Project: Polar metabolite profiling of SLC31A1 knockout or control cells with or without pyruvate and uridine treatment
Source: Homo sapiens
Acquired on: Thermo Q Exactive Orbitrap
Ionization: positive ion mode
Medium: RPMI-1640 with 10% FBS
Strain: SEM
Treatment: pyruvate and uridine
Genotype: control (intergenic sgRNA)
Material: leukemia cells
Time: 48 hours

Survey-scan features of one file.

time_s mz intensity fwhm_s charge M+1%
72 171.149 7.6e5 11 - -
91 904.585 3.3e6 9 1 53
91 790.554 2.1e6 9 1 47
91 902.388 1.7e6 7 1 53
91 627.530 9.3e5 9 1 47
91 902.569 8.5e5 9 1 57
91 838.549 7.8e5 9 1 52
91 918.367 7.1e5 7 1 72
91 885.360 7.1e5 7 1 52
91 836.534 6.9e5 9 1 58
91 887.557 6.6e5 9 1 40
91 812.539 5.2e5 9 1 49
91 840.564 5.2e5 9 1 50
91 788.538 5.0e5 9 1 57
91 762.520 4.3e5 9 1 45
92 680.473 6.0e5 10 1 48
92 674.280 5.7e5 10 1 26
92 654.328 5.5e5 9 1 36
92 663.450 5.2e5 10 1 51
92 538.519 4.6e5 9 1 43
94 768.545 3.6e6 27 1 44
94 752.549 1.8e6 31 1 51
94 766.529 1.8e6 15 1 53
94 724.522 1.5e6 18 1 49
94 474.008 1.3e6 10 1 19
94 84.508 1.3e6 7 - -
94 750.533 1.2e6 12 1 43
94 87.399 9.6e5 10 1 9
94 740.518 4.2e5 15 1 43
95 780.545 1.1e6 15 1 64
95 858.591 9.4e5 13 1 58
95 856.575 9.0e5 12 1 51
95 700.565 5.0e5 18 - -
95 818.600 4.8e5 15 1 58
95 442.036 4.6e5 9 - -
96 393.285 1.9e7 12 1 23
96 810.594 1.4e7 21 1 51
96 808.579 1.3e7 15 1 51
96 758.561 1.2e7 15 1 47
96 376.258 9.7e6 10 1 20
96 782.562 9.5e6 15 1 51
96 784.577 6.9e6 16 1 46
96 834.596 4.7e6 15 1 46
96 836.605 3.7e6 16 1 59
96 832.580 3.7e6 13 1 56
96 806.563 3.5e6 15 1 55
96 794.598 3.4e6 16 1 56
96 434.311 3.2e6 13 1 21
96 796.614 2.8e6 24 1 50
96 768.581 2.6e6 19 1 51
96 730.533 2.3e6 13 1 38
96 772.576 1.8e6 19 1 51
96 399.249 1.5e6 12 1 19
96 744.550 1.5e6 25 1 50
96 707.536 1.5e6 19 1 23
96 766.566 1.5e6 13 1 54
96 352.159 1.5e6 10 1 13
96 756.545 1.3e6 13 1 54
96 792.583 1.3e6 15 1 56
96 704.518 1.0e6 13 1 37
96 716.553 8.5e5 15 1 35
96 796.577 8.1e5 22 1 41
96 718.533 7.1e5 27 1 53
96 830.564 7.0e5 13 1 72
96 860.607 7.0e5 15 1 67
96 794.561 6.9e5 18 1 59
96 820.615 6.6e5 21 1 67
96 312.325 6.4e5 10 1 22
96 89.842 6.3e5 15 - -
96 90.066 6.3e5 9 - -
96 84.284 5.9e5 15 - -
96 854.560 5.5e5 15 1 67
96 86.951 4.5e5 15 - -
96 421.316 4.1e5 12 - -
98 786.593 2.7e7 21 1 45
98 732.549 1.6e7 18 1 45
98 149.060 1.1e7 10 1 12
98 315.122 3.6e6 12 1 20
98 746.565 2.8e6 27 1 44
98 163.075 2.3e6 15 1 10
98 718.569 1.9e6 21 1 49
98 311.184 1.8e6 10 1 17
98 343.152 8.6e5 12 1 24
98 84.620 8.3e5 24 - -
98 81.394 8.0e5 18 - -
98 360.179 7.6e5 12 1 23
98 118.065 6.7e5 10 - -
98 184.073 6.3e5 24 - -
98 87.510 5.9e5 21 - -
98 800.609 5.5e5 28 1 56
98 798.592 4.8e5 21 1 52
99 332.148 3.7e6 12 1 19
99 692.551 5.3e5 12 1 35
99 105.033 4.5e5 12 - -
101 760.576 3.7e7 24 1 47
101 706.532 3.4e6 19 - -
101 84.508 1.8e6 16 - -
101 774.592 1.6e6 27 1 41
101 744.586 1.0e6 22 1 53
101 171.138 5.2e5 28 - -
101 720.547 4.5e5 19 1 42
101 280.136 4.3e5 28 1 20
101 822.630 4.1e5 28 - -
102 788.607 1.1e7 31 1 46
102 703.568 8.4e6 19 1 43
102 746.601 2.5e6 30 1 45
102 814.625 1.4e6 30 1 49
102 701.551 1.1e6 15 1 37
102 862.618 6.6e5 24 1 55
102 772.613 6.2e5 30 1 56
102 675.536 4.8e5 16 1 44
102 87.623 4.1e5 24 - -
104 83.060 1.1e6 100 - -
104 309.226 4.4e5 24 - -
107 524.371 1.5e6 12 1 26
108 522.355 4.3e5 12 1 25
110 251.185 9.2e5 25 - -
110 496.339 7.4e5 12 1 25
111 774.628 4.4e5 60 - -
119 264.078 8.9e5 16 1 17
120 335.105 2.2e6 25 1 19
120 160.043 1.7e6 25 1 8
120 176.070 9.9e5 25 1 11
126 226.180 2.6e6 21 1 14
126 459.067 2.1e6 11 1 24
126 244.190 1.7e6 17 1 14
128 348.063 1.4e6 45 1 17
132 167.081 9.8e5 8 - -
132 249.134 5.8e5 12 1 11
132 156.138 5.5e5 14 1 10
132 212.164 5.0e5 12 1 11
134 184.060 8.0e5 11 1 11
135 222.031 5.5e5 11 - -
135 445.051 5.2e5 11 1 23
137 192.159 3.3e6 11 1 9
137 238.082 2.5e6 11 1 10
137 325.102 6.8e5 12 1 17
137 813.677 4.6e5 56 1 43
138 239.066 9.7e6 11 1 10
138 239.149 1.9e6 9 1 11
138 404.074 7.0e5 8 1 14
138 256.175 5.6e5 11 - -
143 195.123 3.2e6 15 1 8
144 114.091 5.3e5 17 - -
146 121.076 2.4e6 12 1 8
147 167.081 2.6e7 15 1 9
152 138.091 9.4e5 17 1 8
153 366.073 2.4e6 33 - -
153 169.097 7.6e5 45 - -
155 151.096 1.0e6 18 1 7
159 323.086 8.6e5 21 - -
159 124.063 7.3e5 40 1 7
159 279.097 4.2e5 43 1 19
161 251.102 4.9e5 17 1 17
164 144.982 1.2e6 33 1 4
164 417.019 8.6e5 21 1 21
165 167.081 1.6e7 46 - -
165 155.081 2.0e6 6 - -
165 102.055 1.7e6 18 - -
165 183.076 1.4e6 9 1 10
165 201.087 6.7e5 9 - -
167 166.097 1.9e7 37 1 9
167 190.097 1.7e6 33 1 12
170 256.092 1.5e6 17 1 11
170 200.055 4.3e5 18 - -
173 123.055 1.3e6 15 1 6
179 313.102 7.2e5 19 1 14
180 482.904 4.9e5 28 1 19
186 477.949 1.6e6 46 - -
186 594.040 6.3e5 15 1 27
188 156.065 4.7e5 64 - -
191 873.914 1.9e6 19 1 32
191 466.905 1.6e6 22 - -
191 137.071 1.6e6 16 1 8
191 139.086 1.2e6 15 - -
191 878.870 1.2e6 15 1 36
192 149.071 3.2e6 46 1 13
192 289.091 2.4e6 15 1 13
192 127.039 2.1e6 15 1 7
194 185.092 6.4e7 19 1 9
194 450.932 3.8e6 21 1 17
194 290.086 1.2e6 15 1 10
194 201.087 6.8e5 16 1 8
194 186.076 5.6e5 52 - -
194 101.071 4.3e5 19 - -
194 186.089 4.1e5 19 - -
197 185.101 4.2e5 18 - -
200 170.081 1.5e6 15 1 8
201 359.107 7.6e5 19 - -
202 195.076 7.5e5 55 - -
204 113.071 1.0e6 16 1 6
205 83.060 1.0e6 7 - -
205 127.086 7.1e5 15 - -
205 448.975 5.5e5 62 1 12
208 232.154 9.9e5 21 1 15
214 213.087 1.6e6 69 - -
216 410.939 5.2e5 66 1 17
217 445.976 2.8e7 62 1 17
219 83.060 1.0e6 15 - -
219 841.940 5.5e5 44 1 31
220 232.081 9.7e5 19 1 10
223 172.060 1.3e6 21 1 9
225 257.076 2.8e7 63 1 12
225 180.087 3.8e6 37 1 6
232 74.060 6.2e5 12 - -
232 130.050 5.5e5 7 - -
235 343.112 3.3e6 37 1 15
235 83.060 9.5e5 22 - -
235 136.062 4.7e5 6 - -
236 130.050 7.6e5 10 1 6
242 143.081 2.0e6 19 1 6
244 136.062 2.1e6 18 1 5
251 289.055 4.8e6 21 1 13
254 117.085 5.2e5 16 - -
256 114.066 7.3e5 18 1 4
267 83.060 9.0e5 7 - -
269 89.996 5.1e5 25 - -
270 120.065 4.9e5 7 - -
278 148.060 1.6e6 64 1 6
279 120.065 5.4e5 10 - -
282 120.081 1.7e6 24 1 7
284 89.996 5.1e5 19 - -
285 166.086 4.5e6 24 1 10
285 129.104 4.2e6 22 - -
285 201.087 9.8e5 41 1 9
285 186.076 8.8e5 31 1 9
285 175.110 6.0e5 22 - -
285 88.075 5.9e5 12 1 4
287 176.113 8.0e6 22 - -
287 202.071 1.0e6 22 1 9
288 130.159 4.5e5 9 1 12
290 83.060 8.1e5 9 - -
293 130.159 4.8e5 6 1 11
294 414.004 4.2e7 71 1 17
294 811.970 2.7e6 70 1 30
296 378.967 5.9e5 70 1 16
301 220.118 2.8e6 80 1 10
301 173.092 2.0e6 34 1 8
303 809.972 1.1e7 70 1 37
303 415.999 3.5e6 70 1 15
303 83.060 8.5e5 13 - -
303 89.996 5.6e5 15 - -
309 89.997 4.4e5 18 - -
309 120.065 4.4e5 28 - -
310 353.115 5.7e5 21 1 19
315 415.096 1.5e6 22 1 19
315 192.087 1.4e6 35 1 8
315 129.105 1.1e6 21 - -
315 431.091 9.0e5 22 1 18
316 301.048 2.2e6 25 - -
316 83.060 9.6e5 25 - -
316 438.058 5.5e5 24 1 20
319 139.119 8.2e6 12 - -
319 102.055 5.0e5 13 - -
321 132.102 8.8e6 24 - -
322 127.061 5.3e5 19 - -
322 155.081 4.6e5 74 - -
325 283.038 5.1e5 68 - -
330 204.123 2.2e6 24 1 10
330 245.065 8.9e5 31 1 11
331 158.117 4.3e5 43 - -
333 263.076 2.0e6 32 - -
338 132.102 1.1e7 7 1 8
338 102.055 7.0e6 9 - -
340 118.086 2.2e7 21 1 6
340 86.096 2.8e6 24 1 5
340 92.110 1.6e6 15 - -
340 148.060 7.2e5 9 - -
341 139.119 1.1e7 22 - -
341 231.097 1.9e6 41 1 10
344 102.055 1.0e7 6 - -
347 90.055 4.6e5 35 - -
349 171.149 8.9e5 740 - -
352 156.072 3.2e6 7 - -
352 119.081 6.0e5 13 - -
356 138.076 5.9e5 40 - -
356 516.037 5.3e5 44 1 25
358 102.055 2.4e7 6 - -
361 102.055 2.4e7 10 1 4
362 203.103 7.4e6 37 1 9
362 188.070 1.8e6 24 1 13
362 143.081 1.4e6 41 1 6
362 233.076 8.8e5 9 - -
362 293.097 5.0e5 7 - -
362 125.071 4.2e5 262 1 8
363 133.032 1.5e6 25 1 6
363 83.060 1.1e6 18 1 6
365 156.072 8.3e6 25 - -
365 150.058 3.4e6 25 1 7
365 138.048 2.8e6 25 - -
365 158.068 4.2e5 25 - -
365 72.044 4.1e5 44 - -
368 119.081 7.9e5 35 - -
369 548.010 7.1e5 31 1 22
371 132.102 1.7e6 21 - -
371 83.060 1.0e6 12 - -
372 184.108 7.9e5 24 1 11
372 159.076 6.1e5 19 1 7
375 141.066 6.5e5 19 1 8
377 102.055 1.8e7 15 - -
383 118.123 5.0e6 13 1 7
383 83.060 9.3e5 19 - -
393 134.081 1.5e6 22 1 7
395 202.119 4.3e5 42 - -
399 814.928 1.2e6 104 - -
401 418.960 1.1e6 87 1 16
402 158.154 9.8e5 19 1 10
404 166.097 4.2e5 21 - -
405 120.065 2.7e7 28 1 4
405 84.044 6.4e5 33 - -
405 203.139 6.2e5 22 - -
406 815.931 4.3e5 101 - -
409 165.051 6.8e5 34 - -
411 245.076 6.3e5 16 1 12
412 257.077 6.8e6 18 1 11
412 276.071 1.3e6 15 1 13
412 273.071 6.1e5 16 - -
412 358.123 5.4e5 19 1 15
412 130.050 5.1e5 18 - -
412 219.097 4.3e5 15 - -
412 287.087 4.2e5 19 1 14
414 222.097 8.0e6 21 1 9
414 303.081 1.4e6 13 1 13
414 83.060 9.3e5 22 - -
414 139.050 8.7e5 18 1 9
414 157.061 8.6e5 13 - -
414 387.102 5.6e5 21 1 20
414 124.063 4.6e5 13 - -
414 213.087 4.6e5 27 - -
415 275.087 5.3e6 25 1 10
415 118.086 3.7e6 24 1 6
415 124.100 3.5e6 13 - -
415 77.091 8.3e5 13 - -
415 70.065 7.7e5 6 - -
417 170.092 1.6e6 21 1 8
420 202.071 1.6e6 24 1 9
420 184.060 1.2e6 22 1 8
420 230.186 5.9e5 18 1 14
420 124.087 4.5e5 33 - -
420 116.066 4.2e5 7 - -
421 322.075 5.2e5 93 1 16
423 116.071 7.6e7 18 1 0
424 122.084 1.6e7 15 - -
424 117.074 4.7e6 18 1 2
424 70.065 2.0e6 16 1 6
424 75.075 7.3e5 19 - -
424 390.119 6.1e5 25 1 15
424 121.081 4.5e5 18 - -
426 378.138 6.4e6 16 1 17
426 384.152 1.1e6 16 1 10
426 116.066 5.3e5 16 - -
426 321.128 4.8e5 27 - -
429 227.055 5.9e5 22 1 15
430 263.076 3.2e7 24 1 11
430 245.065 9.7e6 24 1 11
432 285.057 1.4e6 27 1 11
432 115.039 7.8e5 25 - -
432 197.044 4.9e5 25 - -
433 230.066 5.5e5 27 1 10
433 150.076 4.6e5 22 - -
435 221.113 2.2e6 45 - -
435 136.076 2.0e6 15 1 8
435 382.133 1.6e6 36 1 15
435 444.148 6.7e5 13 1 27
435 308.133 5.1e5 33 - -
436 192.108 9.2e6 16 - -
436 182.081 6.4e6 15 1 10
436 145.099 2.0e6 16 - -
436 174.085 2.0e6 16 - -
436 165.054 1.6e6 15 1 10
436 454.176 8.7e5 13 1 18
436 191.105 5.2e5 15 - -
436 127.076 4.2e5 18 - -
438 212.103 8.6e5 19 1 13
438 130.067 8.0e5 15 - -
438 123.044 4.8e5 16 - -
439 256.093 9.0e6 19 1 11
439 262.092 1.4e6 18 1 10
441 171.076 1.0e6 16 1 8
442 189.087 2.2e6 16 1 7
444 225.071 4.6e5 48 - -
445 122.081 1.9e6 15 1 5
448 230.027 4.4e5 70 - -
450 234.097 4.9e5 106 - -
450 280.102 4.3e5 115 - -
456 162.112 4.0e6 15 1 7
456 156.029 9.2e5 15 1 7
457 274.103 2.2e6 24 1 11
457 146.117 2.1e6 8 1 7
457 201.087 5.3e5 18 1 10
459 248.076 5.5e5 48 - -
460 329.060 8.6e5 12 1 14
465 375.090 8.3e5 63 - -
468 249.108 2.5e6 28 1 10
469 175.108 1.3e6 13 1 7
469 74.096 9.7e5 70 - -
469 104.070 9.1e5 69 - -
469 252.107 8.4e5 54 1 12
471 203.066 5.7e6 12 1 8
471 185.056 2.0e6 12 1 8
